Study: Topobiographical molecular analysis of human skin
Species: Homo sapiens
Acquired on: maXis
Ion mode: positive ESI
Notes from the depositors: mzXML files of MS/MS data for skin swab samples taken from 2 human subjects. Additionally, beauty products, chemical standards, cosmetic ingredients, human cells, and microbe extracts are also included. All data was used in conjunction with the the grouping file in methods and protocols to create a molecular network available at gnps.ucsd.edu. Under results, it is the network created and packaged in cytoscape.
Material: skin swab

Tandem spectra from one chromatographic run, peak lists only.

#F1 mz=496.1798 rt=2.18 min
98.9731 3
110.0370 3
111.0398 4
125.0570 18
126.0613 5
150.0741 4
153.0516 25
154.0584 10
155.0652 6
156.0599 3
167.0740 3
170.0544 6
171.0601 4
185.0791 100
186.0832 5
187.0919 4
197.0772 4
221.0773 4
251.0887 4
281.1000 7
282.1002 3
299.1133 3
311.1089 5
317.1193 6
347.1304 16
348.1356 3
386.0502 3
432.1209 4

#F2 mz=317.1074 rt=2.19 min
95.0807 6
105.0313 48
106.0359 6
108.0145 10
137.0579 10
148.0527 10
149.0573 100
150.0608 10
151.0392 6
153.0224 6
160.0465 6
170.0545 11
171.0967 17
177.0903 15
179.0310 12
180.0368 6
185.0782 25
197.0783 10
197.1096 6
198.0888 6
206.0573 6
209.0786 12
221.0806 12
251.0889 10
263.0876 30
264.0856 7
271.0741 6
281.0993 23

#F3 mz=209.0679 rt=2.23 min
93.0732 20
105.0307 21
105.0840 23
117.0694 20
119.0091 29
119.0828 19
125.9883 18
133.0837 18
139.0482 20
140.0628 23
145.0595 18
149.0567 100
150.0601 20
151.1111 18
158.0757 20
164.0223 18
166.0610 22
168.9527 18
171.1174 20
178.0646 37
181.0818 35
183.0424 22
186.0728 18
192.0926 42
193.0516 23
194.0589 54
197.0054 23
200.0627 20

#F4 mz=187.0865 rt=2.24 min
95.0845 6
99.0410 6
103.0498 8
110.0314 11
111.0440 8
112.0139 6
123.0787 56
124.0808 12
125.0561 29
126.0597 6
127.0361 6
133.0608 7
139.0192 6
139.0333 11
141.0937 8
144.0007 8
144.0388 7
144.1104 7
151.0735 30
152.0748 11
153.0527 83
154.0587 30
155.0609 10
156.0400 6
169.0483 6
169.0847 20
170.0545 15
185.0781 100

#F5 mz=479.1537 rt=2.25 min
125.0598 10
153.0519 19
154.0600 10
166.0596 11
167.0685 12
170.0562 15
178.0601 26
179.0302 10
182.0556 16
185.0780 78
194.0550 35
195.0607 17
197.0796 43
209.0780 98
210.0826 12
221.0768 14
227.0890 98
228.0913 11
251.0887 20
252.0921 11
263.0889 22
281.0989 100
282.1014 14
293.0999 17
299.1096 34
311.1098 25
312.1150 10
317.1183 20

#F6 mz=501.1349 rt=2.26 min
99.9771 12
105.0351 11
111.0545 9
125.0557 11
154.0582 14
156.0649 9
181.0573 9
182.0458 10
185.0782 36
202.0473 11
209.0776 14
226.0077 10
237.0182 9
246.0682 10
259.0307 9
259.0659 10
291.7420 11
315.0896 11
319.1221 9
319.1896 9
351.0943 18
352.8054 10
431.1443 11
489.1597 11
498.1474 100
498.2244 10
498.6511 50
499.1494 42

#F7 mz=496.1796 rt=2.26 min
115.0375 4
125.0568 7
133.0459 6
140.9856 4
153.0532 10
154.0595 10
155.0317 4
170.0560 11
178.0600 4
182.0547 5
185.0790 100
186.0834 10
195.0669 3
197.0755 3
198.0820 4
209.0791 21
210.0833 4
227.0903 17
251.0882 6
263.0907 3
281.0991 20
282.1048 5
299.1128 6
300.1194 4
311.1096 4
317.1206 11
347.1324 10
348.1332 3

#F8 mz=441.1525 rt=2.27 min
107.0456 46
111.9782 51
121.0719 51
123.0421 46
139.0692 46
140.0416 61
153.0568 54
158.9693 49
171.1226 61
194.9745 49
204.0417 68
226.0794 54
239.0888 56
271.1625 54
274.0742 49
282.0739 76
285.0402 56
288.1029 56
313.0812 49
334.0913 54
339.0832 49
339.1271 54
350.8475 46
364.1467 54
371.0002 56
387.1135 54
423.1114 56
438.1598 100

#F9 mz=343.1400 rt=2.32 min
94.9818 3
105.0319 54
109.0958 3
119.0503 3
126.0932 4
127.0393 3
131.0685 3
143.0836 4
157.0824 3
162.0928 3
163.0307 3
163.0729 100
164.0751 11
165.1215 3
196.1423 3
209.1281 4
213.0768 4
230.0909 3
263.0427 3
283.0899 3
286.0279 3
294.0046 3
295.0146 3
297.0533 3
298.1302 3
305.1014 3
306.9761 4
341.1931 3

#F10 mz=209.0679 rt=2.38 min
95.0826 21
105.0677 30
106.0359 36
109.0626 22
115.0518 27
118.0675 30
121.0960 30
135.0797 27
141.0540 23
145.0356 27
146.0622 26
147.1125 38
149.0559 64
149.0905 37
164.0732 26
164.9888 22
165.0944 28
168.1164 27
171.0056 22
172.0967 23
184.0039 26
185.0247 24
189.0516 35
189.0789 28
193.0874 40
193.1218 41
207.0986 100
207.1352 36

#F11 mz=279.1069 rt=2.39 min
91.0512 78
105.0698 69
109.0958 72
137.0067 72
144.0794 78
149.0280 66
149.1370 78
153.9214 72
154.0892 72
161.9942 87
163.1095 59
167.0689 69
199.0881 66
206.0688 100
206.1201 63
207.1318 78
214.0793 78
219.0707 69
221.0741 72
236.0245 75
240.1691 91
241.0145 59
242.1048 59
248.1403 63
249.0418 59
259.0289 69
263.1621 59
277.0385 75

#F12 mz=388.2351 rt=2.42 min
105.0637 9
117.0672 6
123.0863 6
132.8935 6
133.0844 59
134.0879 7
135.1118 8
149.0216 10
151.0075 6
161.1299 9
165.1190 7
177.1104 37
181.0467 6
189.1200 6
207.1374 7
209.1507 10
221.1362 17
224.1317 9
227.1690 8
239.1442 8
274.0842 8
283.1729 8
314.1165 7
318.0789 7
353.2035 6
371.2250 100
372.2277 28
386.1691 6

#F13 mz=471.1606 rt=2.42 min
121.0661 54
122.0364 59
123.0378 51
141.0528 51
149.0617 59
154.0399 54
163.0359 56
167.0612 51
181.0470 49
184.0984 51
205.0483 67
209.0761 100
217.0450 54
233.0772 54
243.0797 54
271.0545 49
301.0313 59
312.1357 67
317.0302 51
317.1116 79
329.0830 51
343.2034 51
369.0461 56
377.1064 51
395.1031 54
399.2595 56
468.6683 74
469.2135 62

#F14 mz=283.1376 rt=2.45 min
105.0310 16
107.0483 18
111.1132 18
112.0751 19
123.0765 19
123.1128 21
135.0544 16
137.1278 19
139.0707 20
149.0982 16
153.0914 28
165.1753 17
185.0059 15
201.8751 17
211.0943 19
225.1151 19
227.0552 21
237.0215 16
237.1470 16
256.0827 18
260.0687 16
263.1687 18
264.1598 17
265.1393 100
266.1391 25
266.2513 17
281.0964 17
281.1329 41

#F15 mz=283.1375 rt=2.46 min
105.0331 10
109.0958 11
123.1171 15
125.0981 12
127.0740 11
139.0716 10
139.1162 12
151.0734 13
167.1023 11
191.1816 11
199.0600 10
201.0453 11
201.0960 11
208.0800 10
209.0792 11
209.1166 12
216.0795 10
223.2039 11
229.0396 10
246.1525 10
247.1726 11
251.0873 15
263.1225 16
263.2363 12
265.1384 100
266.1355 18
281.0948 18
281.1344 74

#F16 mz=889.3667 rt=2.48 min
105.0677 8
111.0450 9
119.0819 5
121.0675 5
149.0922 5
156.0872 5
159.1172 5
173.1337 6
183.1123 6
187.1143 8
191.1046 5
193.0825 6
199.1118 7
201.1235 6
217.1192 9
219.1372 6
229.1178 8
247.1299 15
265.1412 100
266.1413 20
283.1516 22
311.1248 5
377.0715 5
405.0484 6
427.1875 7
445.2060 44
446.2028 16
468.1993 5

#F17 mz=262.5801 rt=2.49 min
98.9781 15
105.0711 29
109.0647 16
115.0560 15
119.0828 22
128.0654 15
131.0457 18
149.0974 16
158.0701 25
161.0970 14
175.0776 27
184.1279 14
193.0824 30
199.0992 15
199.1365 15
205.0454 14
209.1108 14
219.0972 15
235.1273 15
236.0703 16
242.0769 16
244.1534 26
245.1366 19
246.1025 15
251.0825 100
252.1305 15
260.0877 28
260.1842 18

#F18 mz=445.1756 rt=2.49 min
102.0532 3
102.0914 2
105.0331 2
105.0710 3
111.0401 2
140.1122 2
147.0793 2
158.0709 3
159.0811 3
167.1012 4
171.1096 2
172.0837 2
187.1092 4
193.0850 7
199.1085 3
211.1044 3
217.1223 6
229.1171 4
235.1315 5
247.1304 16
248.1338 6
265.1407 100
266.1437 17
277.0644 2
291.2024 2
317.0974 3
371.8394 2
372.1308 2

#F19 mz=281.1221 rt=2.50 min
107.0847 24
111.1132 49
127.0729 22
135.0774 22
144.1176 25
146.0526 32
147.0755 33
149.0229 42
153.0495 29
159.0822 25
167.1332 27
173.9823 23
178.0470 25
183.1016 36
185.1005 29
191.1761 26
209.0735 26
211.0657 24
221.0822 23
223.1335 27
237.1101 26
245.0837 23
247.1257 43
251.0741 25
262.2308 25
265.1395 100
266.1386 24
279.1167 62

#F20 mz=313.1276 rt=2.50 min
105.0319 74
107.0497 14
109.0979 6
138.9788 7
142.0770 7
149.0582 100
150.0621 19
151.0343 7
157.0649 6
167.0484 7
177.0873 15
178.0767 8
179.0751 8
189.0735 9
201.0368 6
207.1032 7
211.1716 6
231.0811 6
232.1129 6
237.0878 9
244.9624 7
250.1865 7
253.0848 7
275.0593 7
277.1172 14
278.1310 9
293.2075 8
311.1478 7

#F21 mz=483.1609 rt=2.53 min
98.0207 34
98.9757 34
102.9913 32
109.0665 35
115.0382 77
125.0594 34
133.0494 37
133.0746 32
134.0649 34
137.0603 32
153.1208 32
180.0395 41
187.0695 32
194.0651 34
223.0941 43
234.0647 32
241.1530 34
250.0756 100
251.0741 34
267.1571 63
268.1492 37
284.0710 46
315.1245 35
340.1055 32
437.2301 35
453.1492 35
480.1602 35
480.6614 65

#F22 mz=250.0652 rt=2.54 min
107.0497 68
108.0538 45
126.9699 51
138.1003 40
144.9949 42
146.9912 42
152.0746 45
163.0054 40
163.0816 45
171.0213 40
173.0553 40
174.1109 43
181.0868 45
184.0557 89
185.0383 55
191.1019 43
191.1404 47
193.0584 100
194.0701 51
202.0671 47
208.0313 42
213.1408 45
215.1016 43
217.0861 42
223.0631 47
230.0699 42
237.0305 55
248.2469 51

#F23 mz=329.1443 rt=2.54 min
102.0903 20
103.0539 10
105.0328 26
107.0490 28
111.0398 8
115.0369 9
127.0057 8
131.0458 7
137.0649 8
144.0563 14
145.0651 8
149.0588 100
149.0932 17
149.9758 8
151.0368 7
162.0643 8
168.0495 8
170.0710 8
173.0595 10
173.0946 13
197.0971 7
210.1011 8
215.1027 23
233.1165 8
257.1304 8
275.1231 8
286.2780 13
327.0687 11

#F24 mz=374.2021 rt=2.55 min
99.0222 7
101.0399 6
101.0714 3
103.0184 9
117.0350 3
122.0342 3
123.0429 3
128.9828 3
145.0661 67
146.0704 6
147.0464 23
148.0452 4
149.0577 4
177.0509 3
189.0919 43
190.0937 6
191.0713 15
204.0531 3
229.0487 3
233.1179 40
234.1235 4
235.0956 4
236.0963 4
277.1452 15
280.1181 3
321.1704 100
322.1736 21
323.1732 5

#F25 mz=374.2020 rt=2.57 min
100.0367 8
101.0435 7
102.0452 7
103.0203 20
141.0552 7
145.0657 62
147.0448 30
148.0440 11
149.0571 15
161.1198 7
189.0932 41
191.0703 11
196.0532 7
209.0419 10
233.1163 67
234.1183 11
235.0971 7
255.1100 10
277.1400 12
278.1467 7
313.2010 7
315.1215 8
321.1711 100
321.2496 9
322.1708 14
341.1843 7
356.2044 7
372.1597 8

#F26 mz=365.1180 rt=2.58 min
95.0826 10
102.0592 9
105.0343 10
121.0632 13
140.0793 9
149.0561 9
150.0627 9
155.0730 18
157.0126 10
159.0822 11
164.0733 9
175.0618 9
204.0730 10
215.0520 18
223.9233 9
231.1144 9
234.1209 100
236.1345 9
239.1135 9
243.0981 16
247.0548 9
252.0832 9
266.1118 10
305.0738 9
311.1776 10
322.0376 9
330.0972 9
332.1050 9

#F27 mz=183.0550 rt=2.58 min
93.0675 5
95.0469 37
97.0273 8
107.0106 6
107.0847 5
113.9615 5
121.0610 8
122.0496 5
123.0424 100
124.0469 10
125.0212 10
125.0572 5
137.0812 5
140.0449 44
141.0487 8
141.9601 5
144.0450 6
147.0249 5
154.0719 5
154.8626 5
155.0684 73
160.0541 6
160.9079 5
163.0689 6
163.1070 8
168.0443 6
174.0689 10
181.0462 14

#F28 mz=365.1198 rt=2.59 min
105.0290 10
137.0533 10
146.0694 10
148.0851 11
150.0367 10
151.0710 12
160.9911 12
163.0765 11
164.0630 10
183.0628 10
187.0613 12
191.1019 12
201.1271 10
203.0376 10
222.7972 10
223.0911 10
233.1166 10
234.1206 100
243.0970 23
244.0968 16
251.0772 11
252.2758 16
262.1310 13
291.1685 11
297.1870 10
322.1161 10
345.0770 10
363.1936 19

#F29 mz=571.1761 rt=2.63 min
153.0532 10
155.0667 7
167.0644 17
181.0472 100
182.0554 13
182.0833 8
199.0583 20
207.0939 7
211.1003 12
230.1723 8
241.0659 12
249.0744 7
249.0995 7
253.0999 12
257.0889 7
257.1354 12
269.0810 7
283.0787 8
319.1142 20
321.6594 7
325.0887 16
337.1035 72
338.1093 17
343.0988 29
365.1347 12
390.1669 8
396.1661 8
551.2328 7

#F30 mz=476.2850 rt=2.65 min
89.0626 5
110.9749 5
116.0669 6
133.0826 27
150.0732 6
177.1106 21
191.0634 5
191.1101 5
221.0615 5
221.0911 5
239.1503 6
241.0788 5
242.0553 6
265.1570 5
273.0712 9
290.0804 5
297.1458 8
299.0819 5
302.1084 5
309.0348 5
309.1874 12
337.0990 8
353.2153 8
362.1312 5
391.1143 9
415.2508 14
459.2768 100
460.2791 11

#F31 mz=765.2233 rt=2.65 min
91.0531 58
139.8346 49
151.0783 51
168.0906 53
181.0867 51
185.0382 84
186.0484 62
197.0136 51
201.0058 84
205.0873 82
237.0274 67
248.1058 62
252.1178 51
265.1045 69
267.1181 100
285.0771 53
305.0841 53
349.0771 51
365.0503 67
383.1338 71
385.1601 58
402.1580 71
403.1540 51
555.2076 53
601.1938 87
602.1942 69
603.1881 64
682.2137 84

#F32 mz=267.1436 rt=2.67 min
115.0529 8
116.0599 4
128.0608 6
129.0683 5
131.0468 4
141.0681 7
144.0545 4
155.0575 3
157.0645 3
159.0766 2
171.0401 2
187.0730 7
189.0871 3
199.0721 3
204.0756 3
219.1002 5
221.1157 3
231.0981 5
249.1103 100
250.1139 14
251.1139 2
265.1379 5

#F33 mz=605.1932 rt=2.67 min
78.0167 15
161.0567 15
170.0762 14
191.0634 14
204.0766 17
223.1060 18
227.0311 16
249.1083 41
255.0052 15
265.1393 43
266.1390 14
267.1161 16
267.1541 55
279.1412 16
289.0588 14
324.1461 16
359.1411 16
365.1331 100
366.1368 23
443.2311 19
453.1492 14
480.1349 15
496.1986 23
507.1710 15
576.7372 15
602.2083 69
602.7095 55
603.2202 30

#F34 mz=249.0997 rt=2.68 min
115.0527 62
116.0606 23
128.0597 30
129.0691 54
133.0976 19
141.0681 30
142.0774 20
143.0813 26
157.0631 32
159.0781 69
160.0794 42
161.0907 19
161.1289 19
170.0718 23
173.0589 19
175.0710 19
178.0610 20
187.0728 100
189.0895 55
191.0679 20
199.0710 31
204.0787 28
207.0965 17
218.0907 23
219.0990 28
221.1132 36
231.1012 26
247.0855 38

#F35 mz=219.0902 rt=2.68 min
102.0452 13
115.0512 51
127.0525 32
128.0605 54
129.0667 27
131.0838 17
141.0680 29
145.0613 24
147.0756 14
155.0584 26
157.0628 24
158.0699 25
159.0769 48
160.0512 17
161.0956 17
169.0637 14
173.0828 19
174.0642 24
174.0926 12
175.0737 34
183.0990 17
186.0635 16
188.0866 21
188.9123 12
189.0891 100
190.0583 12
190.0933 15
201.0883 87

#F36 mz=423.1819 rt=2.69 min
104.0148 16
105.0698 26
137.0580 20
139.1092 34
145.0979 16
149.0492 17
150.9855 17
155.0582 16
158.0783 17
175.0803 18
181.1216 18
185.9753 17
193.0874 16
202.0615 20
203.0689 19
227.0312 17
234.1104 18
249.1095 100
269.0910 19
290.1517 16
303.0423 19
310.1369 17
314.0989 17
350.0996 22
367.2018 17
374.6627 20
387.1956 18
395.0637 17

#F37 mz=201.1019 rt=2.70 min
96.0505 9
101.0315 11
101.0566 55
109.0627 12
111.0430 100
112.0521 9
113.0496 14
125.0639 12
129.0524 96
135.0474 11
137.0903 17
138.0560 13
141.0528 10
143.1122 10
147.0642 20
154.1337 10
155.0656 12
155.1086 14
155.9830 10
156.0526 12
167.1035 10
169.0510 12
172.1320 18
183.0801 13
183.1008 23
185.0024 10
199.0713 10
199.1310 18

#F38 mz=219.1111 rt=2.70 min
87.9740 6
101.0579 58
102.0626 8
111.0420 66
113.0454 5
113.0644 5
115.0563 7
117.0702 6
129.0525 86
130.0564 8
137.0558 5
145.0633 5
147.0640 6
154.0892 5
155.0680 9
158.0657 5
163.0689 5
166.0324 6
174.0681 7
177.0906 5
183.1002 11
189.0899 13
190.0919 8
195.9364 5
201.1092 100
201.1751 5
202.1134 17
217.1023 6

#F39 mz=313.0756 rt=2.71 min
95.0846 4
104.0574 4
105.0315 33
105.0739 4
122.0738 5
129.0687 4
149.0581 100
150.0581 14
151.0389 25
167.1024 4
177.0895 6
189.0794 4
195.0191 4
215.0579 4
225.0986 5
233.1683 5
237.0899 6
242.1111 4
251.1057 4
257.0572 4
266.0762 4
273.0418 6
279.1440 7
287.0511 5
293.0899 5
293.1328 5
295.0782 5
311.1384 7

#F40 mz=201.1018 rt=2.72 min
99.0786 5
101.0552 23
111.0421 40
112.0393 5
116.0563 5
117.0694 6
121.1004 5
124.9639 5
128.0565 4
129.0535 27
139.0740 5
140.1005 5
141.9562 8
147.0646 6
153.0888 6
153.1219 5
155.1044 8
160.0692 5
165.1044 5
170.0580 10
179.0618 5
182.0888 5
183.0666 5
183.1016 9
185.0140 5
199.0685 5
199.0909 7
199.1272 100

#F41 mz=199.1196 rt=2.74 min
109.1021 61
113.0602 39
125.0505 49
129.0257 45
129.9782 55
133.1021 57
137.0882 39
139.0154 47
139.1106 55
147.0273 51
148.0319 45
153.0855 100
153.1257 49
155.0705 47
155.1052 41
157.9957 41
165.0730 43
166.0733 47
176.9662 43
177.0377 47
179.1083 55
181.0833 41
181.1242 41
182.0217 43
184.1189 43
195.0537 35
197.0818 55
197.1141 39

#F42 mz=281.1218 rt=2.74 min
95.0865 42
105.0666 43
107.0888 45
109.0626 33
121.1047 38
133.0975 47
139.0356 68
149.0204 40
150.9806 38
159.0270 38
159.0646 37
165.0866 65
196.0755 50
207.0721 43
218.0685 38
222.1033 35
223.0694 42
229.1149 37
232.1220 37
237.0397 35
243.0524 38
251.1209 58
258.0366 35
259.9884 35
263.1216 37
266.1430 40
267.0271 43
279.1192 100

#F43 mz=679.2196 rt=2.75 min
105.0657 5
117.0673 5
149.0957 5
175.0327 5
185.0464 6
185.0762 8
281.1732 6
293.2041 5
295.0810 5
313.0764 5
336.1280 5
337.1032 50
337.1617 7
337.1868 10
338.1039 29
349.1887 6
353.1977 5
365.1334 100
366.1384 45
367.1418 7
423.2056 5
424.2082 5
452.1467 5
473.1725 6
497.1379 5
519.6537 7
579.6342 7
679.2167 11

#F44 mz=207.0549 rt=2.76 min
91.0531 3
101.0374 2
105.0331 4
107.0842 4
117.0307 3
119.0473 26
121.0281 3
123.0811 3
125.0595 3
127.0742 3
133.0999 3
145.0278 2
147.0424 39
148.0469 3
149.0216 7
151.1086 6
157.0389 4
164.0471 3
165.1267 2
174.0322 3
175.0373 100
176.0405 18
177.0433 3
179.0687 6
189.1227 3
191.1404 2
192.0399 16
193.0404 4

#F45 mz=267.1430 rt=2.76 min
95.0846 17
97.0645 15
105.0331 16
118.0502 18
119.0091 15
123.0444 16
131.0822 16
133.0608 19
141.0906 15
159.0972 15
165.0501 16
167.1152 18
175.0303 15
175.1408 16
179.0326 15
189.0489 15
202.1067 15
207.0646 32
211.0676 17
221.9700 19
233.1124 34
247.2330 16
249.1047 21
249.1440 26
252.1653 16
265.0620 18
265.0988 96
265.1373 100

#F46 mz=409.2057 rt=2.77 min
96.9920 4
99.0187 4
101.0039 4
101.0400 12
103.0195 26
105.0270 4
109.0294 4
117.0896 6
119.0151 8
121.0308 8
145.0666 26
146.0688 5
147.0450 100
147.0707 4
148.0446 8
149.0409 12
175.0329 4
189.0919 28
191.0717 42
192.0685 6
207.0629 4
235.0975 9
306.1025 5
323.1568 4
355.1546 4
367.1693 4
375.2132 6
407.1623 4

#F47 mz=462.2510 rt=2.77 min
99.0251 3
101.0388 4
103.0197 8
119.0120 4
145.0654 15
147.0448 77
148.0478 6
149.0426 5
165.0580 4
189.0902 9
190.0941 3
191.0703 36
192.0752 7
193.0722 3
233.1165 9
235.0960 24
245.0308 4
279.1218 16
280.1235 3
321.1698 5
365.1967 3
367.1730 13
368.1802 4
369.1685 4
409.2234 100
410.2284 31
411.2239 7
460.1604 3

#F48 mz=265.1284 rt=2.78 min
99.0429 53
107.0841 60
109.0655 62
112.0814 43
122.0984 42
129.0720 55
132.0788 45
134.0165 51
148.9889 42
149.0908 79
156.9902 45
165.0909 79
171.1096 89
173.0317 43
173.1337 47
182.1182 42
184.0417 42
185.1302 47
189.0242 47
191.0991 42
205.0597 45
211.0618 43
214.0502 42
221.1118 49
247.0922 51
249.1083 100
250.8410 47
263.1228 70

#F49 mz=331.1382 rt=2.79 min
105.0317 29
128.0593 8
137.0570 27
149.0573 100
150.0608 22
151.0727 44
152.0750 9
181.0581 7
189.0914 17
191.0825 13
195.0803 8
206.0647 8
209.1481 7
210.0630 8
225.0895 11
227.1046 9
237.0895 12
249.0862 7
253.0801 8
255.1004 18
275.1028 10
281.1147 8
285.1096 17
287.1263 47
288.1305 13
293.1199 12
311.1251 11
313.1436 11

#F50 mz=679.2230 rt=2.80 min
125.0616 5
128.9918 5
133.0928 4
137.0591 5
151.0371 6
259.0466 6
291.1038 5
311.2194 4
319.0936 4
335.1460 7
337.0992 64
338.1055 19
341.1933 8
343.0974 6
344.1504 5
365.1331 100
366.1350 31
367.1362 7
393.1727 4
402.1446 5
406.2416 7
457.0424 4
487.1302 5
502.1193 5
531.1464 6
574.1899 5
633.3672 4
656.1088 5

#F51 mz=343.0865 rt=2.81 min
97.0263 4
105.0322 15
123.0442 2
127.0368 5
140.0465 6
145.0455 2
153.0517 3
155.0678 4
163.0730 43
164.0762 6
181.0475 100
182.0512 12
199.0574 10
283.0751 2
325.0893 16
326.0936 5
341.1926 2
